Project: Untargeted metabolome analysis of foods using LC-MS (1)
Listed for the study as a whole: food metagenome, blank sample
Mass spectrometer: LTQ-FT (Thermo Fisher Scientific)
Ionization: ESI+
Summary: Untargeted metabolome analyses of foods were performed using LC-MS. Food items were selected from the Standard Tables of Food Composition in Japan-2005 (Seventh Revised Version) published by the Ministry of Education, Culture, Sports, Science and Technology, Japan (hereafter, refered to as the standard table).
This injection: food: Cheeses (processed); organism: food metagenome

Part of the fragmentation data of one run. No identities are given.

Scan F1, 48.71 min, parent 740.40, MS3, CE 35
(326.2408, 172),(387.1714, 98),(415.2480, 83),(425.4116, 311),(452.8842, 114),(468.1060, 103),(471.2968, 284),(478.3931, 108),(488.4007, 108),(496.3578, 564),
(514.4529, 125),(542.2872, 158),(552.1132, 100),(570.3060, 428),(598.4467, 156),(623.3664, 182),(641.4262, 382),(643.4374, 96),(669.4056, 349),(695.6031, 105),
(712.4673, 999),(722.3879, 897)

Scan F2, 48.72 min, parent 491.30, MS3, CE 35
(199.0742, 83),(227.0865, 674),(265.1940, 85),(297.9168, 37),(326.1317, 999),(473.1938, 87)

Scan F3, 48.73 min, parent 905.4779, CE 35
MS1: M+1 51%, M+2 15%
(491.2570, 85),(492.3557, 140),(493.3221, 70),(571.4174, 65),(572.4536, 32),(735.6279, 268),(736.4594, 999),(737.4487, 935),(740.3861, 84),(741.3922, 320),
(742.4622, 233),(889.5045, 40)

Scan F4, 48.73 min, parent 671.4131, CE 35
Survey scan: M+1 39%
(473.2965, 999)

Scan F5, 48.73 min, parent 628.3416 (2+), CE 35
(475.3436, 532),(553.8303, 124),(603.3104, 132),(653.3897, 148),(781.4746, 999),(1007.6521, 73),(1106.5460, 240)

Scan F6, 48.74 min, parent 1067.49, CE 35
(384.4613, 468),(395.0457, 188),(579.2926, 126),(648.6987, 238),(693.6808, 204),(696.5346, 196),(699.6171, 171),(713.3357, 325),(725.2318, 142),(816.1752, 151),
(839.6044, 999),(867.5109, 159),(884.5415, 105),(918.4113, 190),(939.3019, 205),(979.8215, 749),(981.5868, 98),(991.8762, 393),(993.0149, 465),(1044.6001, 332),
(1048.7246, 255),(1049.6799, 687)

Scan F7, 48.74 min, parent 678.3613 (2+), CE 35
(491.2714, 194),(546.3382, 62),(550.3810, 91),(581.8766, 70),(595.8686, 999),(621.4108, 264),(735.3712, 192),(806.5502, 73),(865.5298, 474),(1091.7441, 143),
(1190.6417, 40)

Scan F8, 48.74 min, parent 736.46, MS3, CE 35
(227.0603, 77),(326.1654, 331),(327.2415, 165),(425.3278, 57),(426.4742, 61),(453.4305, 47),(454.2958, 50),(471.3621, 92),(472.3252, 96),(474.5340, 35),
(491.2448, 536),(492.3052, 946),(542.4007, 62),(543.3979, 92),(552.9435, 63),(570.3018, 327),(571.4292, 999),(718.3572, 78)

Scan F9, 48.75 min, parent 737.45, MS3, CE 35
(227.1921, 66),(326.2335, 139),(327.2597, 287),(328.1668, 189),(425.4421, 63),(426.3696, 260),(453.4597, 60),(454.2579, 63),(455.2916, 64),(471.3271, 70),
(472.2595, 56),(473.2474, 122),(491.3605, 253),(492.3285, 952),(493.3879, 999),(543.2398, 169),(544.2307, 147),(553.3763, 76),(570.5947, 139),(571.3905, 538),
(572.3001, 902),(719.3879, 204)

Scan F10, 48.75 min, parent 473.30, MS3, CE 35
(194.9771, 42),(217.1212, 72),(245.1494, 295),(279.1600, 232),(342.1590, 300),(358.1806, 31),(360.2274, 644),(376.3120, 999),(386.3226, 50),(427.3755, 99),
(455.3678, 219)

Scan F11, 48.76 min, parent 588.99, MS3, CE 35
(183.3562, 74),(254.2784, 93),(409.7129, 118),(475.1176, 64),(509.8295, 76),(523.7978, 145),(532.4831, 999),(574.8542, 311),(581.2348, 250)

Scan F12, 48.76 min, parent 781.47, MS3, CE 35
(314.2877, 32),(342.0761, 131),(427.4492, 51),(452.9599, 42),(455.4254, 194),(486.5480, 30),(540.5366, 31),(554.3835, 114),(566.5757, 35),(583.3889, 438),
(608.3339, 41),(623.2880, 92),(651.2388, 177),(668.2501, 38),(681.7570, 77),(682.4272, 999),(735.9744, 36),(736.5900, 88),(737.6007, 33),(753.5123, 762),
(763.4620, 182),(764.5367, 715)
